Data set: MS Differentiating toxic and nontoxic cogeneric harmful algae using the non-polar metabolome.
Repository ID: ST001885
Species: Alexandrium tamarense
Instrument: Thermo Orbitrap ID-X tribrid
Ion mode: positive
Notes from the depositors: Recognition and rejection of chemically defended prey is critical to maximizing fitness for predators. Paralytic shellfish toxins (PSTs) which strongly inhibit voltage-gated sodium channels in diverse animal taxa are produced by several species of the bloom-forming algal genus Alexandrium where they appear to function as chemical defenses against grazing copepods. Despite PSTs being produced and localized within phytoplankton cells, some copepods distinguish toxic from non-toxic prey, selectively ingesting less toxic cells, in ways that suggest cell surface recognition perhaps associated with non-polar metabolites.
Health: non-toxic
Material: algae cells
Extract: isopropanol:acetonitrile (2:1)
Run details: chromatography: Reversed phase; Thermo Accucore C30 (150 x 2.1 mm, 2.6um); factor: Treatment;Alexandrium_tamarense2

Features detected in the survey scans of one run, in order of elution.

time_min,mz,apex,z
8.30,1832.494,7.2e5,1
8.31,876.793,7.6e5,-
8.31,955.852,6.7e5,-
8.32,1152.895,2.6e6,1
8.32,958.822,2.1e6,-
8.32,1008.838,9.6e5,1
8.33,1216.948,2.7e6,1
8.33,792.781,1.8e6,1
8.33,879.885,1.3e6,1
8.33,893.902,1.0e6,1
8.33,1115.904,8.2e5,1
8.33,1781.466,7.0e5,-
8.34,782.724,1.2e6,1
8.34,978.885,9.4e5,1
8.34,992.901,7.2e5,1
8.35,1192.948,1.9e6,1
8.35,834.755,1.4e6,1
8.35,828.744,9.9e5,1
8.35,1868.504,8.7e5,1
8.35,1044.896,8.1e5,1
8.35,436.342,6.3e5,-
8.36,953.757,2.2e6,1
8.36,1142.932,8.0e5,-
8.37,413.266,1.1e6,1
8.37,979.773,6.9e5,1
8.38,1243.967,1.0e6,1
8.38,1003.773,9.4e5,1
8.41,1242.964,1.2e6,-
8.41,1126.880,9.7e5,1
8.41,1114.901,8.2e5,-
8.42,1000.833,5.6e6,1
8.42,877.726,3.6e6,1
8.42,929.757,2.4e6,1
8.42,994.880,1.6e6,1
8.42,903.742,1.3e6,1
8.42,1008.896,1.3e6,1
8.42,968.864,1.2e6,1
8.42,1090.901,1.1e6,-
8.42,982.880,9.2e5,1
8.42,952.833,6.6e5,1
8.43,882.791,4.0e6,1
8.43,942.849,3.6e6,1
8.43,956.864,2.7e6,1
8.43,861.774,8.8e5,1
8.44,880.797,1.4e6,1
8.45,880.833,1.6e6,-
8.45,1677.491,1.3e6,1
8.45,877.805,1.2e6,-
8.45,1703.507,7.6e5,1
8.45,828.744,7.0e5,1
8.45,750.734,6.5e5,1
8.46,854.760,4.9e6,1
8.46,860.770,1.6e6,-
8.46,1218.964,8.2e5,-
8.46,895.697,7.0e5,1
8.47,851.789,3.5e6,1
8.47,1658.447,2.1e6,1
8.47,549.488,1.4e6,1
8.47,804.744,1.2e6,1
8.47,1091.904,9.9e5,-
8.47,1213.031,7.2e5,1
8.47,863.781,6.4e5,1
8.48,974.817,5.0e6,1
8.48,1632.431,4.2e6,1
8.48,878.817,2.1e6,1
8.48,1024.833,1.6e6,1
8.48,577.519,1.2e6,1
8.48,910.786,1.2e6,1
8.48,173.449,9.3e5,-
8.49,1606.415,2.8e6,1
8.49,1575.444,1.8e6,1
8.49,1943.523,1.7e6,1
8.49,523.472,1.5e6,1
8.49,1219.967,1.1e6,-
8.49,1942.522,8.7e5,-
8.49,1581.403,7.0e5,1
8.50,801.695,3.8e6,1
8.50,864.802,9.5e5,1
8.51,978.885,1.0e6,-
8.52,908.807,5.5e6,1
8.52,916.797,3.0e6,1
8.52,858.791,1.9e6,1
8.52,1140.917,1.4e6,-
8.52,901.799,1.2e6,-
8.52,952.869,7.0e5,1
8.52,1118.923,6.5e5,1
8.53,882.791,3.2e6,-
8.53,1679.507,3.2e6,1
8.53,1036.869,1.4e6,1
8.54,902.817,2.1e6,1
8.54,1705.522,1.7e6,1
8.54,1731.537,1.2e6,1
8.54,1684.462,1.0e6,1
8.54,930.849,8.5e5,-
8.54,1710.478,8.5e5,1
8.54,1094.924,6.6e5,-
8.54,1268.979,6.4e5,-
8.55,972.802,4.2e6,1
8.56,968.864,1.3e6,1
8.57,1116.917,2.6e6,1
8.57,1092.917,2.0e6,1
8.57,982.880,1.1e6,1
8.57,1052.880,6.3e5,1
8.58,903.741,1.3e6,1
8.58,1147.888,8.6e5,-
8.58,728.659,7.3e5,1
8.58,1121.872,6.9e5,-
8.59,1142.932,3.2e6,1
8.60,413.266,9.3e5,1
8.61,1148.891,7.1e5,-
8.61,1159.866,6.3e5,1
8.62,830.760,3.1e6,1
8.62,835.715,6.4e5,1
8.62,1133.851,6.3e5,1
8.63,976.833,1.5e6,1
8.63,902.808,1.1e6,-
8.63,905.757,6.8e5,1
8.65,915.778,1.3e6,1
8.65,970.880,7.2e5,1
8.65,688.603,6.5e5,1
8.66,994.916,1.6e6,1
8.66,862.786,1.1e6,-
8.66,1705.523,8.0e5,1
8.67,1078.895,4.1e6,1
8.67,980.901,2.1e6,1
8.67,968.901,1.5e6,1
8.67,930.848,8.6e5,1
8.67,1040.886,7.6e5,-
8.67,1736.493,7.1e5,-
8.67,836.771,3.2e6,1
8.67,1731.538,1.4e6,1
8.67,1034.911,1.2e6,1
8.67,955.773,1.2e6,1
8.67,1786.509,8.0e5,1
8.68,974.817,5.4e6,1
8.68,954.885,2.1e6,1
8.68,1781.554,2.0e6,1
8.68,1020.896,1.8e6,1
8.68,889.762,1.2e6,1
8.68,891.527,6.2e5,1
8.69,1831.570,8.9e5,1
8.69,810.755,8.8e5,1
8.70,898.786,5.5e6,1
8.70,945.731,6.6e5,1
8.71,952.834,1.2e6,1
8.71,1028.880,9.9e5,1
8.72,754.729,1.3e6,1
8.72,907.917,8.3e5,1
8.72,820.812,7.9e5,1
8.75,1007.804,1.9e6,1
8.75,413.266,1.1e6,1
8.75,1086.942,9.4e5,1
8.75,808.775,7.9e5,1
8.75,926.854,6.5e5,1
8.76,1118.932,3.0e6,1
8.76,981.788,1.5e6,1
8.76,1046.911,1.4e6,1
8.76,1072.927,1.3e6,1
8.76,861.731,9.0e5,1
8.76,1123.888,8.4e5,1
8.77,1060.927,1.1e6,1
8.78,1026.849,1.2e6,1
8.79,1194.964,1.0e6,-
8.79,1416.159,1.5e6,1
8.79,719.574,1.4e6,1
8.79,860.807,7.2e5,1
8.79,1173.903,6.3e5,1
8.80,369.352,3.6e6,1
8.80,1042.901,1.3e6,1
8.81,1168.948,2.9e6,1
8.81,1144.948,2.7e6,-
8.81,1000.833,2.5e6,1
8.81,1146.955,8.4e5,-
8.82,1149.903,6.3e5,1
8.83,926.817,4.1e6,1
8.83,905.757,8.3e5,1
8.83,1080.911,8.0e5,1
8.84,970.880,1.4e6,1
8.85,984.896,9.4e5,1
8.85,1573.387,7.4e5,1
8.85,1547.371,7.2e5,1
8.86,904.833,2.7e6,1
8.86,1145.951,2.0e6,-
8.86,908.807,9.8e5,1
8.86,932.864,9.2e5,1
8.86,1740.524,8.6e5,1
8.87,1735.569,3.0e6,1
8.87,1714.509,2.5e6,1
8.87,577.519,1.7e6,1
8.87,953.873,1.5e6,1
8.87,887.746,1.4e6,1
8.87,880.814,1.0e6,1
8.87,1195.967,9.8e5,-
8.87,848.844,9.3e5,1
8.87,778.765,7.0e5,1
8.87,949.745,6.4e5,-
8.88,892.833,8.4e5,1
8.89,1688.494,2.8e6,1
8.89,173.448,8.0e5,-
8.90,952.869,1.5e6,-
8.90,1715.544,1.3e6,1
8.90,966.885,1.2e6,1
8.90,902.854,9.6e5,1
8.90,1657.522,3.7e6,1
8.90,879.821,1.6e6,-
8.90,1068.917,1.6e6,-
8.90,906.849,1.6e6,1
8.90,962.854,1.4e6,1
8.90,551.503,1.0e6,1
8.90,1662.478,9.7e5,1
8.90,1241.063,7.6e5,1
8.90,923.729,6.5e5,1
8.91,908.864,3.7e6,1
8.91,1631.507,6.9e5,1
8.92,1146.963,1.1e6,-
8.93,886.822,4.5e6,1
8.93,829.726,3.0e6,1
8.93,910.822,1.3e6,1
8.93,1006.916,9.9e5,1
8.93,956.901,8.2e5,1
8.93,1497.356,8.0e5,1
8.93,941.793,6.9e5,1
8.93,970.916,6.3e5,1
8.93,1096.947,6.2e5,-
8.94,902.817,3.2e6,1
8.94,1311.172,1.9e6,1
8.94,664.603,1.7e6,1
8.94,1026.849,9.1e5,1
8.94,1020.932,6.8e5,1
8.96,1120.948,4.6e6,1
8.96,1002.849,3.2e6,1
8.97,830.796,7.7e5,1
8.98,978.864,4.8e6,1
8.98,1125.903,1.3e6,1
8.98,1069.920,1.0e6,1
8.98,904.833,8.1e5,-
8.98,1191.026,7.3e5,1
8.98,1255.057,6.6e5,1
8.98,1049.945,6.6e5,1
8.98,1351.203,6.6e5,1
8.98,996.895,6.2e5,1
8.99,931.773,9.6e5,1
8.99,1241.042,7.1e5,1
9.00,1175.919,1.7e6,1
9.01,804.781,2.1e6,1
9.01,888.874,1.0e6,1
9.01,874.859,1.4e6,1
9.01,809.736,6.2e5,1
9.02,1156.927,2.7e6,1
9.02,742.650,1.4e6,1
9.02,878.796,7.9e5,-
9.03,413.266,1.6e6,-
9.04,884.807,1.6e6,1
9.04,1151.919,9.7e5,1
9.04,990.936,9.4e5,1
9.05,1201.934,1.0e6,1
9.06,1146.963,3.1e6,1
9.06,1094.932,1.5e6,1
9.08,1196.979,4.4e6,1
9.08,1028.864,3.5e6,1
9.08,928.833,2.1e6,1
9.09,912.838,4.4e6,1
9.09,1048.927,1.0e6,1
9.09,1062.942,9.0e5,1
9.09,982.916,8.3e5,1
9.09,996.932,6.8e5,1
9.09,917.793,6.7e5,1
9.10,972.895,5.8e6,1
9.10,907.772,5.6e6,1
9.10,986.911,4.4e6,1
9.10,864.802,1.7e6,1
9.10,983.804,1.3e6,1
9.10,1837.616,6.7e5,1
9.11,957.788,5.4e6,1
9.11,1022.911,4.7e6,1
9.11,1036.927,3.4e6,1
9.11,930.849,1.0e6,1
9.12,808.776,2.1e6,1
9.13,1158.958,2.4e6,1
9.13,1044.917,7.1e5,1
9.14,1172.979,2.1e6,1
9.14,862.822,2.1e6,1
9.14,926.817,1.1e6,1
9.15,787.715,1.8e6,1
9.15,1222.995,1.7e6,1
9.15,852.838,1.5e6,1
9.15,866.854,1.1e6,1
9.15,1101.903,8.1e5,-
9.16,836.807,2.9e6,1
9.17,906.885,7.4e5,1
9.18,1096.948,2.5e6,1
9.18,1070.932,1.9e6,1
9.18,1009.820,8.4e5,1
9.18,1102.907,6.4e5,1
9.19,834.791,3.9e6,1
9.19,839.747,8.3e5,1
9.20,1059.836,7.5e5,1
9.22,888.838,1.6e6,1
9.24,1500.253,1.0e6,1
9.24,761.621,9.7e5,1
9.25,906.840,1.8e6,1
9.25,954.849,1.5e6,1
9.26,975.915,7.9e5,-
9.27,1617.450,1.8e6,1
9.27,1405.251,9.9e5,1
9.28,928.833,4.0e6,1
9.29,1739.601,3.7e6,1
9.29,808.776,1.7e6,1
9.29,906.849,1.5e6,1
9.29,934.880,1.1e6,1
9.29,1713.586,1.1e6,1
9.29,1744.556,8.9e5,1
9.29,920.864,7.0e5,1
9.30,1080.896,2.2e6,1
9.30,910.823,1.1e6,1
9.30,1159.000,9.0e5,1
9.31,1032.911,4.8e6,1
9.31,1030.880,4.2e6,1
9.31,922.880,3.5e6,1
9.31,857.757,2.1e6,1
9.31,862.823,6.4e5,1
9.32,936.896,2.6e6,1
9.33,1011.850,9.7e5,1
9.34,1076.973,3.9e6,1
9.34,1090.989,2.4e6,1
9.34,1048.948,2.3e6,1
9.34,806.796,1.9e6,1
9.34,962.854,1.9e6,1
9.34,876.875,1.1e6,1
9.34,938.854,1.1e6,1
9.34,1074.963,8.9e5,-
9.34,1355.234,7.9e5,1
9.34,890.890,6.8e5,1
9.35,794.681,5.4e6,1
9.35,1148.979,2.4e6,1
9.35,974.911,2.3e6,1
9.35,706.650,1.9e6,1
9.35,988.927,1.6e6,1
9.35,909.788,1.4e6,1
9.36,1395.266,2.4e6,1
9.36,956.855,8.9e5,-
9.36,1193.042,6.6e5,1
9.37,1122.964,5.8e6,1
9.37,1184.958,2.0e6,1
9.37,1127.919,1.1e6,1
9.38,1100.979,2.0e6,1
9.38,1185.016,1.3e6,1
9.39,1174.995,1.0e6,1
9.41,940.869,5.1e6,1
9.41,1129.935,1.4e6,1
9.41,1075.967,8.1e5,-
9.41,1010.948,7.0e5,1
9.41,892.833,6.3e5,1
9.42,1006.880,2.9e6,1
9.42,1072.948,2.7e6,1
9.42,1050.943,1.2e6,1
9.42,985.820,8.0e5,1
9.42,1203.026,6.8e5,1
9.43,1177.011,3.5e6,1
9.43,1098.964,2.4e6,1
9.43,906.885,2.0e6,1
9.43,1000.927,1.7e6,1
9.43,920.901,1.4e6,1
9.43,1195.057,1.3e6,1
9.43,960.932,1.2e6,1
9.43,841.762,1.2e6,1
9.43,1014.943,1.1e6,1
9.43,935.804,1.1e6,1
9.43,1064.958,9.8e5,1
9.43,974.948,8.0e5,1
9.43,1209.073,7.8e5,1
9.43,1058.999,6.4e5,1
9.44,954.849,4.1e6,1
9.44,880.870,2.3e6,1
9.44,894.885,2.0e6,1
9.44,934.917,1.6e6,1
9.44,815.747,1.4e6,1
9.44,537.524,9.0e5,1
9.45,948.932,1.1e6,1
9.45,1201.010,7.3e5,1
9.47,1221.073,1.1e6,1
9.47,1155.950,1.1e6,1
9.47,1235.089,7.2e5,1
9.48,1126.995,1.5e6,1
9.48,1026.943,7.5e5,1
9.48,1050.964,6.6e5,1
9.50,911.804,4.2e6,1
9.50,1102.995,2.4e6,1
9.50,1048.948,1.3e6,1
9.50,1795.663,1.2e6,1
9.50,938.854,6.3e5,1
9.51,806.796,3.6e6,1
9.51,1076.979,3.3e6,1
9.51,1034.927,2.1e6,1
9.51,1022.932,9.7e5,1
9.51,1074.963,9.2e5,1
9.51,962.911,6.9e5,1
9.52,950.911,2.1e6,1
9.52,964.927,1.7e6,1
9.52,885.789,8.8e5,1
